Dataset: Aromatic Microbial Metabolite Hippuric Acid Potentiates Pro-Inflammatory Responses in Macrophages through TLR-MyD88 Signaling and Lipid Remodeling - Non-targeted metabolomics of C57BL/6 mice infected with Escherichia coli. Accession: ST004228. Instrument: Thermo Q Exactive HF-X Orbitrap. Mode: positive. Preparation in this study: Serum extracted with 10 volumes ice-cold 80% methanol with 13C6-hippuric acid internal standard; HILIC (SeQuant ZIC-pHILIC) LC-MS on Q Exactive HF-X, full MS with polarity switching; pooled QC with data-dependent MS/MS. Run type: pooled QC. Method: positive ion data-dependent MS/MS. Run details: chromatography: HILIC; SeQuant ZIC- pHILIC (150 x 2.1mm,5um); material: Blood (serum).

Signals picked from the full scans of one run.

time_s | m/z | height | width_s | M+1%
104 | 136.1124 | 4.4e5 | 11 | -
104 | 292.1760 | 3.2e5 | 15 | -
105 | 135.1019 | 5.5e6 | 48 | -
105 | 278.6879 | 1.5e6 | 17 | -
105 | 294.1916 | 8.9e5 | 20 | -
105 | 99.0444 | 7.6e5 | 23 | -
105 | 517.3037 | 6.5e5 | 14 | -
105 | 86.0965 | 5.8e5 | 17 | -
105 | 362.2179 | 4.4e5 | 18 | -
105 | 336.2022 | 3.6e5 | 14 | -
105 | 127.1121 | 3.1e5 | 6 | -
106 | 298.1147 | 2.1e6 | 15 | -
106 | 169.0864 | 1.7e6 | 19 | -
106 | 362.7596 | 9.3e5 | 12 | 52
106 | 278.1966 | 6.7e5 | 16 | -
106 | 572.3725 | 6.4e5 | 11 | -
106 | 165.0915 | 6.0e5 | 32 | -
106 | 180.1599 | 4.5e5 | 17 | -
106 | 195.1022 | 4.2e5 | 19 | -
106 | 131.0706 | 4.1e5 | 8 | -
106 | 157.0864 | 4.0e5 | 12 | -
107 | 462.2682 | 3.8e6 | 17 | 26
107 | 166.1442 | 2.3e6 | 17 | -
107 | 555.3652 | 9.9e5 | 10 | -
107 | 448.3428 | 9.3e5 | 11 | -
107 | 246.1706 | 6.5e5 | 19 | -
107 | 59.0495 | 6.1e5 | 19 | -
107 | 125.0000 | 6.0e5 | 8 | -
107 | 271.1783 | 4.8e5 | 22 | -
107 | 278.1604 | 4.6e5 | 13 | -
107 | 524.2758 | 4.5e5 | 16 | -
107 | 239.1284 | 4.2e5 | 24 | -
107 | 180.1024 | 3.1e5 | 18 | -
107 | 533.3266 | 6.5e6 | 18 | 30
107 | 149.1177 | 5.3e6 | 16 | 7
107 | 426.3584 | 5.2e6 | 16 | 29
107 | 58.0384 | 3.3e6 | 4 | -
107 | 570.3569 | 2.5e6 | 13 | 45
107 | 63.1478 | 2.3e6 | 16 | -
107 | 550.3879 | 2.2e6 | 14 | 27
107 | 538.3878 | 1.5e6 | 11 | -
107 | 347.2220 | 1.1e6 | 13 | -
107 | 522.3789 | 1.0e6 | 10 | -
107 | 156.1119 | 1.0e6 | 8 | -
107 | 122.0968 | 8.7e5 | 17 | -
107 | 142.0834 | 8.5e5 | 16 | -
107 | 536.3719 | 7.9e5 | 13 | 43
107 | 499.2929 | 7.0e5 | 20 | -
107 | 590.3827 | 6.2e5 | 13 | -
107 | 292.2124 | 6.0e5 | 25 | -
107 | 552.4037 | 5.6e5 | 14 | -
107 | 481.3127 | 4.8e5 | 11 | -
107 | 131.1070 | 4.7e5 | 17 | -
107 | 702.5638 | 4.5e5 | 10 | -
107 | 432.2812 | 3.7e5 | 7 | -
107 | 332.8722 | 3.6e5 | 7 | -
107 | 142.3357 | 3.5e5 | 9 | -
107 | 438.2986 | 3.4e5 | 10 | -
108 | 131.0912 | 2.5e6 | 14 | -
108 | 424.3428 | 2.3e6 | 16 | -
108 | 516.3003 | 2.1e6 | 17 | -
108 | 131.0928 | 2.0e6 | 13 | -
108 | 58.3739 | 1.9e6 | 12 | -
108 | 481.2823 | 1.9e6 | 17 | 17
108 | 63.1483 | 1.7e6 | 15 | -
108 | 58.3744 | 1.4e6 | 12 | -
108 | 428.3743 | 7.5e5 | 18 | -
108 | 117.0913 | 7.3e5 | 16 | -
108 | 142.0852 | 7.1e5 | 13 | -
108 | 131.3436 | 6.2e5 | 15 | -
108 | 130.0655 | 6.1e5 | 17 | -
108 | 63.2593 | 6.0e5 | 12 | -
108 | 520.2479 | 5.8e5 | 12 | -
108 | 388.2548 | 5.6e5 | 11 | -
108 | 60.7051 | 5.0e5 | 14 | -
108 | 493.1405 | 4.7e5 | 14 | -
108 | 520.4409 | 4.4e5 | 10 | -
108 | 308.2073 | 4.1e5 | 27 | -
108 | 516.9001 | 3.7e5 | 8 | -
108 | 130.8396 | 3.6e5 | 11 | -
109 | 58.2628 | 5.7e6 | 8 | -
109 | 400.3429 | 5.7e6 | 11 | 22
109 | 548.3726 | 2.7e6 | 13 | 41
109 | 344.2285 | 1.3e6 | 11 | -
109 | 220.1103 | 9.4e5 | 15 | -
109 | 136.0835 | 9.3e5 | 15 | -
109 | 502.3277 | 9.2e5 | 12 | -
109 | 396.3116 | 8.9e5 | 11 | -
109 | 125.0001 | 7.4e5 | 4 | -
109 | 509.3807 | 7.0e5 | 11 | -
109 | 566.3239 | 6.7e5 | 14 | -
109 | 520.3037 | 4.3e5 | 6 | -
109 | 327.2019 | 4.1e5 | 12 | -
109 | 528.3099 | 3.7e5 | 7 | -
109 | 590.3227 | 3.7e5 | 9 | -
110 | 58.0385 | 4.3e6 | 12 | -
110 | 60.4812 | 2.7e6 | 14 | -
110 | 480.3094 | 1.8e6 | 18 | -
110 | 479.2972 | 1.7e6 | 16 | -
110 | 130.5873 | 1.6e6 | 13 | -
110 | 478.3300 | 1.5e6 | 11 | -
110 | 500.2779 | 1.1e6 | 11 | -
110 | 98.9845 | 1.1e6 | 36 | -
110 | 58.1500 | 1.1e6 | 11 | -
110 | 60.5927 | 8.7e5 | 11 | -
110 | 206.1756 | 7.8e5 | 14 | -
110 | 506.3612 | 7.8e5 | 16 | -
110 | 131.3421 | 6.7e5 | 15 | -
110 | 520.3789 | 6.6e5 | 8 | -
110 | 60.5931 | 6.4e5 | 7 | -
110 | 536.1661 | 4.8e5 | 8 | -
110 | 63.2598 | 4.6e5 | 12 | -
110 | 313.2741 | 4.0e5 | 11 | -
110 | 71.0722 | 3.9e5 | 10 | -
110 | 136.3357 | 3.8e5 | 7 | -
111 | 496.3577 | 3.7e6 | 12 | 24
111 | 58.0390 | 2.8e6 | 11 | -
111 | 520.3590 | 2.4e6 | 11 | -
111 | 398.3273 | 2.4e6 | 13 | 24
111 | 523.3507 | 2.2e6 | 14 | -
111 | 60.4817 | 1.9e6 | 13 | -
111 | 175.1527 | 1.3e6 | 16 | -
111 | 256.1313 | 1.2e6 | 11 | -
111 | 130.5889 | 1.2e6 | 13 | -
111 | 520.3707 | 1.1e6 | 13 | -
111 | 136.0851 | 8.1e5 | 12 | -
111 | 58.1505 | 7.6e5 | 11 | -
111 | 478.3206 | 6.0e5 | 7 | -
111 | 425.3462 | 4.9e5 | 12 | -
111 | 222.0589 | 3.4e5 | 8 | -
112 | 124.0835 | 6.2e6 | 12 | -
112 | 496.3192 | 4.6e6 | 12 | 25
112 | 130.0835 | 4.3e6 | 13 | -
112 | 58.2629 | 4.3e6 | 10 | -
112 | 57.9265 | 2.5e6 | 13 | -
112 | 496.3684 | 1.7e6 | 11 | -
112 | 496.4064 | 9.6e5 | 7 | -
112 | 496.4265 | 9.2e5 | 11 | -
112 | 539.3913 | 5.3e5 | 15 | -
112 | 394.2959 | 4.5e5 | 8 | -
112 | 60.7056 | 4.2e5 | 10 | -
112 | 206.0817 | 3.5e5 | 7 | -
112 | 562.3516 | 3.0e5 | 8 | -
112 | 446.3270 | 3.0e5 | 7 | -
112 | 130.0849 | 4.0e6 | 13 | -
112 | 55.2599 | 3.7e6 | 11 | -
112 | 57.9261 | 3.6e6 | 13 | -
112 | 511.3601 | 2.9e6 | 12 | 21
112 | 508.3409 | 2.6e6 | 12 | -
112 | 508.3774 | 2.4e6 | 12 | -
112 | 300.2025 | 1.7e6 | 5 | -
112 | 124.3343 | 1.6e6 | 12 | -
112 | 124.3358 | 1.5e6 | 11 | -
112 | 130.3343 | 1.1e6 | 13 | -
112 | 130.3359 | 8.9e5 | 12 | -
112 | 208.0973 | 8.5e5 | 10 | -
112 | 120.0811 | 5.8e5 | 9 | -
112 | 328.2336 | 5.2e5 | 11 | -
112 | 424.3067 | 4.9e5 | 8 | -
112 | 130.8383 | 4.4e5 | 14 | -
112 | 127.0304 | 4.4e5 | 10 | -
112 | 504.3366 | 4.2e5 | 7 | -
112 | 313.1765 | 3.4e5 | 15 | -
112 | 330.3373 | 3.2e5 | 4 | -
113 | 55.2594 | 4.9e6 | 11 | -
113 | 174.1130 | 1.5e6 | 10 | -
113 | 283.1757 | 1.1e6 | 12 | -
113 | 127.0317 | 4.8e5 | 10 | -
113 | 506.3251 | 4.5e5 | 10 | -
113 | 193.1341 | 3.7e5 | 17 | -
113 | 54.9244 | 3.7e5 | 6 | -
114 | 58.2625 | 4.7e6 | 6 | -
114 | 480.3460 | 1.2e6 | 11 | -
114 | 420.2598 | 1.1e6 | 15 | -
114 | 540.3672 | 9.5e5 | 9 | -
114 | 520.4335 | 6.1e5 | 11 | -
114 | 492.3098 | 4.6e5 | 6 | -
114 | 499.5799 | 3.8e5 | 8 | -
114 | 329.0059 | 3.5e5 | 18 | -
114 | 265.1804 | 3.1e5 | 11 | -
115 | 239.1494 | 5.1e6 | 7 | 8
115 | 482.3616 | 3.7e6 | 9 | 30
115 | 256.1760 | 3.1e6 | 7 | -
115 | 284.2073 | 1.4e6 | 8 | -
115 | 496.3072 | 1.1e6 | 10 | -
115 | 584.3359 | 9.2e5 | 12 | -
115 | 509.3443 | 7.9e5 | 11 | -
115 | 499.5726 | 5.7e5 | 14 | -
115 | 357.0497 | 4.2e5 | 9 | -
115 | 54.9241 | 4.1e5 | 7 | -
115 | 360.2387 | 4.0e5 | 11 | -
115 | 131.0495 | 3.5e5 | 7 | -
116 | 468.3096 | 5.4e6 | 6 | 23
116 | 104.1073 | 4.0e6 | 12 | -
116 | 370.2959 | 3.7e6 | 7 | 20
116 | 372.3116 | 3.4e6 | 9 | 27
116 | 343.2962 | 1.8e6 | 5 | -
116 | 402.2130 | 1.2e6 | 5 | -
116 | 86.0967 | 8.4e5 | 10 | -
116 | 496.2560 | 5.2e5 | 4 | -
